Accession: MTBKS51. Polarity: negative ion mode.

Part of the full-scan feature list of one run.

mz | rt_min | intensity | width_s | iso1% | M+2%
486.283 | 13.89 | 1.8e1 | 6 | - | -
134.895 | 13.89 | 1.8e1 | 5 | - | -
113.930 | 13.89 | 1.6e1 | 7 | - | -
325.187 | 13.89 | 2.2e1 | 3 | - | -
101.948 | 13.89 | 1.4e1 | 5 | - | -
137.011 | 13.90 | 2.4e1 | 29 | - | -
832.473 | 13.92 | 1.1e1 | 4 | - | -
966.800 | 13.93 | 9.1e0 | 5 | - | -
192.934 | 13.93 | 6.8e0 | 8 | - | -
145.932 | 13.94 | 1.6e1 | 6 | - | -
176.863 | 13.94 | 1.0e1 | 6 | - | -
104.932 | 13.94 | 7.8e0 | 3 | - | -
199.857 | 13.95 | 3.3e1 | 4 | - | -
743.486 | 13.95 | 2.7e1 | 3 | - | -
174.867 | 13.96 | 2.2e1 | 14 | - | -
707.476 | 13.97 | 2.8e1 | 9 | - | -
199.854 | 13.98 | 3.1e1 | 10 | - | -
637.164 | 13.98 | 8.1e0 | 3 | - | -
126.932 | 13.99 | 5.1e0 | 4 | - | -
713.174 | 14.00 | 1.7e1 | 5 | - | -
169.880 | 14.01 | 7.1e0 | 5 | - | -
102.952 | 14.02 | 9.7e0 | 4 | - | -
101.933 | 14.03 | 2.4e1 | 10 | - | -
113.929 | 14.03 | 1.6e1 | 7 | - | -
344.862 | 14.04 | 1.1e1 | 3 | - | -
606.018 | 14.04 | 8.1e0 | 7 | - | -
325.183 | 14.05 | 2.0e1 | 4 | - | -
172.871 | 14.05 | 1.0e1 | 5 | - | -
742.469 | 14.06 | 3.2e1 | 10 | - | -
485.295 | 14.07 | 3.5e1 | 5 | - | -
223.033 | 14.07 | 2.1e1 | 8 | - | -
174.869 | 14.08 | 2.1e1 | 9 | - | -
465.326 | 14.08 | 1.1e1 | 6 | - | -
102.936 | 14.09 | 1.5e1 | 8 | - | -
274.801 | 14.09 | 1.2e1 | 5 | - | -
136.898 | 14.10 | 8.1e0 | 3 | - | -
469.211 | 14.11 | 1.1e1 | 5 | - | -
705.444 | 14.11 | 8.1e0 | 5 | - | -
134.897 | 14.11 | 1.5e1 | 5 | - | -
685.483 | 14.12 | 5.5e1 | 16 | - | -
742.482 | 14.14 | 3.8e1 | 9 | - | -
200.860 | 14.14 | 2.6e1 | 18 | - | -
274.794 | 14.14 | 1.3e1 | 4 | - | -
681.456 | 14.15 | 3.9e1 | 13 | - | -
451.343 | 14.15 | 1.8e1 | 4 | - | -
102.936 | 14.15 | 1.2e1 | 5 | - | -
123.904 | 14.15 | 5.1e0 | 4 | - | -
134.891 | 14.16 | 1.8e1 | 4 | - | -
697.495 | 14.16 | 1.4e1 | 4 | - | -
223.037 | 14.17 | 2.5e1 | 3 | - | -
113.925 | 14.17 | 1.2e1 | 4 | - | -
743.489 | 14.18 | 2.9e1 | 8 | - | -
129.936 | 14.21 | 8.1e0 | 4 | - | -
128.936 | 14.21 | 8.1e0 | 4 | - | -
141.928 | 14.21 | 8.0e0 | 7 | - | -
136.900 | 14.21 | 7.8e0 | 5 | - | -
113.930 | 14.22 | 1.5e1 | 4 | - | -
125.931 | 14.23 | 4.1e1 | 25 | - | -
200.858 | 14.23 | 3.0e1 | 5 | - | -
114.938 | 14.24 | 3.0e1 | 15 | - | -
184.868 | 14.24 | 1.6e1 | 5 | - | -
199.853 | 14.25 | 3.5e1 | 8 | - | -
485.285 | 14.25 | 3.2e1 | 11 | - | -
685.487 | 14.27 | 5.8e1 | 4 | - | -
707.459 | 14.27 | 2.8e1 | 3 | - | -
682.466 | 14.28 | 2.1e1 | 7 | - | -
744.481 | 14.28 | 1.1e1 | 3 | - | -
325.189 | 14.29 | 3.9e1 | 16 | - | -
216.856 | 14.29 | 2.4e1 | 6 | - | -
117.929 | 14.30 | 5.2e1 | 25 | - | -
113.925 | 14.31 | 1.1e1 | 4 | - | -
158.941 | 14.31 | 5.1e0 | 6 | - | -
137.009 | 14.32 | 2.1e1 | 21 | - | -
102.935 | 14.32 | 1.9e1 | 4 | - | -
128.932 | 14.32 | 1.0e1 | 5 | - | -
174.866 | 14.33 | 3.5e1 | 14 | - | -
815.501 | 14.33 | 2.0e1 | 11 | - | -
764.494 | 14.33 | 5.1e0 | 5 | - | -
751.595 | 14.33 | 4.6e0 | 4 | - | -
146.926 | 14.34 | 8.1e0 | 4 | - | -
1101.396 | 14.34 | 6.1e0 | 6 | - | -
325.183 | 14.35 | 3.7e1 | 7 | - | -
743.488 | 14.35 | 2.7e1 | 9 | - | -
142.939 | 14.37 | 1.3e1 | 4 | - | -
145.933 | 14.38 | 1.2e1 | 5 | - | -
353.214 | 14.38 | 1.5e1 | 5 | - | -
200.860 | 14.39 | 3.0e1 | 5 | - | -
118.934 | 14.39 | 1.5e1 | 6 | - | -
112.987 | 14.40 | 1.9e1 | 9 | - | -
687.504 | 14.40 | 9.4e0 | 3 | - | -
125.932 | 14.41 | 4.4e1 | 25 | - | -
216.855 | 14.41 | 1.8e1 | 4 | - | -
465.340 | 14.41 | 1.8e1 | 4 | - | -
171.874 | 14.41 | 7.1e0 | 6 | - | -
101.938 | 14.42 | 3.1e1 | 3 | - | -
697.482 | 14.42 | 1.8e1 | 4 | - | -
102.937 | 14.43 | 2.2e1 | 5 | - | -
145.926 | 14.43 | 1.0e1 | 4 | - | -
128.930 | 14.43 | 9.1e0 | 8 | - | -
174.869 | 14.44 | 2.2e1 | 5 | - | -
831.483 | 14.44 | 1.4e1 | 4 | - | -
199.853 | 14.46 | 3.9e1 | 6 | - | -
713.184 | 14.46 | 1.2e1 | 3 | - | -
485.292 | 14.47 | 3.1e1 | 8 | - | -
272.797 | 14.47 | 1.7e1 | 5 | - | -
114.939 | 14.49 | 2.4e1 | 15 | - | -
326.190 | 14.49 | 9.1e0 | 4 | - | -
698.508 | 14.49 | 1.3e1 | 4 | - | -
127.933 | 14.49 | 1.0e1 | 6 | - | -
216.857 | 14.50 | 2.1e1 | 6 | - | -
572.430 | 14.50 | 5.1e0 | 3 | - | -
353.212 | 14.51 | 1.8e1 | 7 | - | -
965.791 | 14.51 | 1.6e1 | 11 | - | -
176.869 | 14.51 | 1.1e1 | 5 | - | -
144.926 | 14.53 | 5.6e1 | 43 | - | -
117.930 | 14.54 | 5.0e1 | 18 | - | -
681.453 | 14.56 | 4.7e1 | 10 | 39 | -
137.013 | 14.56 | 2.1e1 | 7 | - | -
329.129 | 14.56 | 1.7e1 | 4 | - | -
216.848 | 14.58 | 1.5e1 | 3 | - | -
102.941 | 14.59 | 2.4e1 | 4 | - | -
656.429 | 14.59 | 1.9e1 | 3 | - | -
697.485 | 14.60 | 2.1e1 | 7 | - | -
831.498 | 14.60 | 1.8e1 | 8 | - | -
200.861 | 14.60 | 4.2e1 | 4 | - | -
653.401 | 14.60 | 1.9e1 | 5 | - | -
326.188 | 14.60 | 1.4e1 | 6 | - | -
707.470 | 14.62 | 2.8e1 | 6 | 55 | -
184.866 | 14.62 | 1.4e1 | 5 | - | -
682.473 | 14.63 | 1.8e1 | 8 | - | -
743.486 | 14.65 | 3.7e1 | 17 | - | -
485.284 | 14.65 | 3.6e1 | 18 | - | -
353.192 | 14.65 | 1.2e1 | 6 | - | -
176.864 | 14.68 | 1.3e1 | 8 | - | -
112.988 | 14.69 | 2.4e1 | 16 | - | -
409.246 | 14.71 | 2.6e1 | 6 | - | -
681.463 | 14.72 | 4.7e1 | 8 | - | -
465.349 | 14.72 | 2.3e1 | 5 | - | -
452.316 | 14.72 | 1.2e1 | 4 | - | -
172.866 | 14.72 | 1.1e1 | 5 | - | -
174.869 | 14.74 | 2.5e1 | 13 | - | -
118.925 | 14.74 | 1.5e1 | 3 | - | -
707.468 | 14.76 | 3.7e1 | 8 | - | -
114.936 | 14.76 | 2.7e1 | 6 | - | -
137.009 | 14.76 | 1.5e1 | 13 | - | -
270.868 | 14.76 | 1.1e1 | 6 | - | -
815.492 | 14.76 | 2.0e1 | 4 | - | -
326.189 | 14.78 | 1.5e1 | 6 | - | -
118.931 | 14.79 | 2.3e1 | 4 | - | -
531.122 | 14.79 | 1.5e1 | 4 | - | -
682.441 | 14.80 | 1.8e1 | 4 | - | -
697.479 | 14.81 | 2.3e1 | 8 | - | -
687.487 | 14.81 | 1.3e1 | 8 | - | -
176.861 | 14.81 | 1.2e1 | 4 | - | -
201.862 | 14.81 | 1.0e1 | 5 | - | -
980.818 | 14.81 | 7.3e0 | 7 | - | -
174.865 | 14.82 | 3.0e1 | 11 | - | -
172.870 | 14.82 | 1.2e1 | 6 | - | -
199.853 | 14.83 | 5.3e1 | 7 | - | -
200.861 | 14.86 | 4.8e1 | 12 | - | -
102.941 | 14.86 | 2.5e1 | 8 | - | -
698.498 | 14.86 | 1.8e1 | 6 | - | -
465.338 | 14.87 | 2.8e1 | 9 | - | -
136.895 | 14.87 | 1.2e1 | 5 | - | -
452.329 | 14.87 | 9.1e0 | 3 | - | -
711.494 | 14.87 | 1.8e1 | 4 | - | -
669.502 | 14.87 | 1.5e1 | 4 | - | -
713.176 | 14.88 | 2.2e1 | 6 | - | -
344.860 | 14.88 | 1.1e1 | 3 | - | -
173.939 | 14.88 | 8.1e0 | 4 | - | -
184.862 | 14.89 | 1.6e1 | 4 | - | -
142.941 | 14.90 | 1.3e1 | 8 | - | -
176.865 | 14.90 | 1.3e1 | 6 | - | -
451.336 | 14.91 | 2.8e1 | 4 | - | -
117.927 | 14.92 | 5.6e1 | 6 | - | -
293.177 | 14.92 | 1.2e1 | 5 | - | -
743.492 | 14.93 | 3.7e1 | 14 | - | -
216.860 | 14.94 | 2.6e1 | 5 | - | -
145.930 | 14.94 | 1.9e1 | 4 | - | -
176.861 | 14.94 | 1.7e1 | 5 | - | -
326.192 | 14.94 | 1.6e1 | 5 | - | -
979.782 | 14.95 | 8.1e0 | 3 | - | -
183.861 | 14.96 | 1.1e1 | 6 | - | -
681.451 | 14.97 | 5.2e1 | 15 | - | -
485.283 | 14.97 | 3.1e1 | 4 | - | -
965.805 | 14.97 | 2.3e1 | 11 | - | -
125.930 | 14.98 | 4.3e1 | 6 | - | -
707.478 | 14.98 | 3.9e1 | 12 | - | -
742.484 | 14.99 | 4.4e1 | 4 | - | -
201.859 | 14.99 | 1.9e1 | 6 | - | -
190.863 | 14.99 | 1.4e1 | 7 | - | -
686.482 | 15.00 | 3.7e1 | 8 | - | -
118.933 | 15.02 | 2.2e1 | 8 | - | -
174.867 | 15.04 | 3.5e1 | 11 | - | -
102.940 | 15.04 | 2.9e1 | 6 | - | -
390.718 | 15.04 | 1.5e1 | 4 | - | -
127.931 | 15.04 | 1.6e1 | 6 | - | -
485.292 | 15.06 | 3.6e1 | 6 | - | -
683.503 | 15.07 | 3.0e1 | 3 | - | -
374.711 | 15.07 | 1.7e1 | 7 | - | -
